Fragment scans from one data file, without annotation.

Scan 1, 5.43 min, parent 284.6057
119.0856, 8; 147.0806, 100; 253.0858, 11; 259.0196, 11; 262.0914, 41; 264.0922, 17; 273.0977, 34; 277.0303, 34

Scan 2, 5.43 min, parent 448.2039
147.0806, 100; 283.0519, 13; 359.1559, 7; 403.1460, 79; 448.2037, 40

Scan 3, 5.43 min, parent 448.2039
147.0807, 99; 201.0912, 19; 219.0570, 4; 283.0521, 13; 359.1562, 7; 403.1460, 100; 448.2038, 67

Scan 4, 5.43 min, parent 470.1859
268.1310, 4; 381.1380, 23; 425.1278, 14; 470.1858, 100

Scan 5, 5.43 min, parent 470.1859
268.1308, 3; 381.1379, 30; 425.1276, 18; 470.1857, 100

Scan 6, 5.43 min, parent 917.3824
381.1380, 31; 425.1278, 5; 470.1858, 100

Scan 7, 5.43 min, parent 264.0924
147.0807, 62; 252.5845, 25; 261.5899, 100; 262.0916, 15

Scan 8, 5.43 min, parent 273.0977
147.0807, 100

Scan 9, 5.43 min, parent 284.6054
256.3000, 100; 257.3033, 18; 264.0921, 18

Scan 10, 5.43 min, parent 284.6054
119.0855, 8; 147.0805, 100; 148.0838, 5; 253.0857, 11; 259.0195, 11; 262.0910, 40; 264.0920, 16; 273.0974, 33; 277.0300, 35

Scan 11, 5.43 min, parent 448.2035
264.0921, 8; 284.6054, 12; 448.2035, 100

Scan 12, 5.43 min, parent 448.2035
147.0805, 100; 283.0518, 12; 359.1558, 7; 403.1457, 81; 448.2034, 40

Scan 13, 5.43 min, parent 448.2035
147.0806, 94; 201.0911, 18; 219.0571, 4; 283.0519, 13; 359.1558, 7; 403.1458, 100; 448.2035, 77

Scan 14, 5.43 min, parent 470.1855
264.0921, 5; 304.2997, 5; 448.2035, 61; 449.2067, 18; 450.2097, 3; 470.1855, 100

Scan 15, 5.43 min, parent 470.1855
268.1309, 4; 381.1378, 21; 425.1276, 13; 470.1856, 100

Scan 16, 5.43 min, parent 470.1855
268.1307, 3; 381.1377, 32; 425.1275, 18; 470.1855, 100

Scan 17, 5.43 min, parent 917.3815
381.1376, 31; 425.1274, 5; 470.1853, 100

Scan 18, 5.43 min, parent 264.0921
147.0805, 56; 252.5841, 22; 261.5895, 100

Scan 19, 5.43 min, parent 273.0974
94.0451, 5; 97.9914, 9; 102.0339, 100; 110.0201, 26; 111.0202, 10; 111.0391, 36; 113.9637, 5; 125.9862, 17; 139.0180, 10; 145.0353, 6; 147.0309, 6; 154.9902, 12; 167.0129, 32; 184.0030, 9; 256.2998, 38; 257.3031, 7; 264.0921, 12; 273.0974, 9

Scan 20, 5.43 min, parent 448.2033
147.0805, 99; 201.0910, 23; 219.0572, 5; 246.1487, 6; 283.0518, 13; 359.1557, 7; 403.1457, 100; 448.2033, 72

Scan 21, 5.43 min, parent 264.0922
147.0806, 57; 252.5842, 22; 261.5897, 100; 262.0913, 13

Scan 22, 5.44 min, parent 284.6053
119.0856, 8; 147.0805, 100; 253.0858, 9; 259.0196, 9; 262.0912, 39; 264.0921, 15; 273.0974, 31; 277.0300, 33

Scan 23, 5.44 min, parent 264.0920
147.0804, 52; 252.5838, 21; 261.5894, 100; 262.0911, 15

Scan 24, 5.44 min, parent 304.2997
58.0654, 9; 91.0543, 25; 212.2373, 12; 304.2998, 100

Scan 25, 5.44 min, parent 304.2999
58.0654, 9; 91.0543, 25; 212.2374, 12; 304.3000, 100

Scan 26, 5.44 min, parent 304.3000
58.0654, 9; 91.0544, 24; 212.2375, 12; 304.3002, 100

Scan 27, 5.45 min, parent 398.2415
398.2415, 100

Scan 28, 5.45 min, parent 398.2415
398.2416, 100

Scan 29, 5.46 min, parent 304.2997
302.3052, 46; 304.2997, 100

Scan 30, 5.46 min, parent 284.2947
60.0446, 14; 81.0700, 4; 95.0856, 5; 147.0806, 17; 254.2843, 7; 264.0922, 3; 266.2845, 4; 273.0976, 7; 277.0301, 6; 284.2949, 100
